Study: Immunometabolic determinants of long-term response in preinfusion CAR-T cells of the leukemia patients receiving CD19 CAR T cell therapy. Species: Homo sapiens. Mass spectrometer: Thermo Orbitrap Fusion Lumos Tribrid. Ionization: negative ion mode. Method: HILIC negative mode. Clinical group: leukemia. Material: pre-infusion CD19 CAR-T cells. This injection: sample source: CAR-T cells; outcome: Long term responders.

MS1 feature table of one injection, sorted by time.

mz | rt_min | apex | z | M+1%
249.9700 | 0.03 | 9.0e4 | - | -
72.0091 | 0.04 | 2.8e5 | - | -
195.0450 | 0.04 | 2.6e5 | - | -
139.9989 | 0.04 | 2.5e5 | - | -
111.0201 | 0.04 | 2.1e5 | - | -
316.8901 | 0.04 | 1.9e5 | 1 | 19
129.0194 | 0.04 | 1.7e5 | - | -
112.0041 | 0.04 | 1.6e5 | - | -
245.9837 | 0.04 | 1.1e5 | - | -
96.9696 | 0.04 | 1.0e5 | - | -
288.0089 | 0.04 | 1.0e5 | - | -
139.0149 | 0.04 | 9.6e4 | - | -
257.9471 | 0.04 | 8.9e4 | - | -
202.1087 | 0.04 | 8.3e4 | - | -
201.3519 | 0.04 | 8.1e4 | - | -
126.0197 | 0.04 | 7.9e4 | - | -
237.9164 | 0.04 | 7.4e4 | - | -
291.9886 | 0.04 | 7.4e4 | - | -
142.9249 | 0.04 | 7.1e4 | - | -
132.8679 | 0.04 | 7.0e4 | - | -
290.0888 | 0.04 | 6.9e4 | - | -
239.9130 | 0.04 | 6.5e4 | - | -
237.8656 | 0.04 | 6.0e4 | - | -
286.8880 | 0.04 | 5.9e4 | - | -
113.0608 | 0.04 | 5.7e4 | - | -
127.0034 | 0.04 | 5.6e4 | - | -
88.9881 | 0.04 | 5.4e4 | - | -
183.8639 | 0.04 | 4.1e4 | - | -
125.0357 | 0.04 | 4.0e4 | - | -
281.2487 | 0.04 | 3.7e4 | - | -
115.9494 | 0.04 | 3.5e4 | - | -
223.0277 | 0.04 | 3.3e4 | - | -
96.0204 | 0.04 | 3.3e4 | - | -
153.0558 | 0.04 | 3.3e4 | - | -
222.8842 | 0.04 | 3.2e4 | - | -
184.0615 | 0.04 | 3.0e4 | - | -
100.0405 | 0.04 | 2.7e4 | - | -
129.0557 | 0.05 | 3.0e5 | - | -
201.9070 | 0.05 | 2.2e5 | - | -
289.0868 | 0.05 | 1.2e5 | - | -
174.9340 | 0.05 | 1.2e5 | - | -
121.0444 | 0.05 | 1.2e5 | - | -
202.4754 | 0.05 | 1.1e5 | 3 | 60
85.0295 | 0.05 | 1.0e5 | - | -
220.8870 | 0.05 | 9.7e4 | - | -
116.0353 | 0.05 | 8.4e4 | - | -
76.9700 | 0.05 | 7.9e4 | - | -
161.0105 | 0.05 | 6.8e4 | - | -
153.0307 | 0.05 | 5.3e4 | - | -
140.0353 | 0.05 | 5.1e4 | - | -
146.0249 | 0.05 | 4.9e4 | - | -
138.9403 | 0.05 | 4.9e4 | - | -
162.9399 | 0.05 | 3.7e4 | - | -
144.0303 | 0.05 | 3.6e4 | - | -
197.0430 | 0.05 | 3.5e4 | - | -
201.9865 | 0.05 | 3.2e4 | - | -
154.0259 | 0.05 | 3.0e4 | - | -
93.0346 | 0.05 | 2.8e4 | - | -
119.0349 | 0.06 | 3.2e5 | - | -
171.1026 | 0.06 | 1.4e5 | - | -
236.9529 | 0.06 | 9.1e4 | - | -
155.0463 | 0.06 | 4.6e4 | - | -
262.8814 | 0.06 | 3.2e4 | - | -
183.0413 | 0.06 | 3.0e4 | - | -
155.0350 | 0.06 | 3.0e4 | - | -
171.0413 | 0.06 | 2.9e4 | - | -
97.0044 | 0.06 | 2.8e4 | - | -
234.9758 | 0.07 | 1.1e5 | - | -
87.0200 | 0.07 | 1.0e5 | - | -
123.0200 | 0.07 | 7.0e4 | - | -
89.8136 | 0.07 | 5.5e4 | - | -
280.9974 | 0.07 | 5.2e4 | - | -
156.0303 | 0.07 | 5.0e4 | - | -
276.9313 | 0.07 | 4.2e4 | - | -
186.0775 | 0.07 | 3.2e4 | - | -
139.0642 | 0.07 | 2.6e4 | - | -
196.9947 | 0.08 | 3.1e5 | - | -
263.9397 | 0.08 | 2.9e5 | - | -
202.0996 | 0.08 | 1.7e5 | - | -
202.0549 | 0.08 | 1.7e5 | - | -
292.8914 | 0.08 | 1.7e5 | - | -
201.6854 | 0.08 | 1.6e5 | - | -
128.0354 | 0.08 | 1.5e5 | - | -
129.0306 | 0.08 | 1.5e5 | - | -
113.9943 | 0.08 | 1.4e5 | - | -
233.9242 | 0.08 | 1.3e5 | - | -
310.9020 | 0.08 | 1.0e5 | - | -
221.0307 | 0.08 | 8.7e4 | - | -
234.9215 | 0.08 | 8.6e4 | - | -
145.0507 | 0.08 | 8.3e4 | - | -
287.9754 | 0.08 | 8.1e4 | - | -
185.1184 | 0.08 | 7.8e4 | - | -
311.9747 | 0.08 | 7.4e4 | - | -
137.0357 | 0.08 | 7.4e4 | - | -
257.9605 | 0.08 | 7.0e4 | - | -
135.0506 | 0.08 | 6.7e4 | - | -
202.0358 | 0.08 | 6.3e4 | - | -
323.9610 | 0.08 | 6.2e4 | - | -
197.0610 | 0.08 | 6.1e4 | - | -
334.9384 | 0.08 | 5.9e4 | - | -
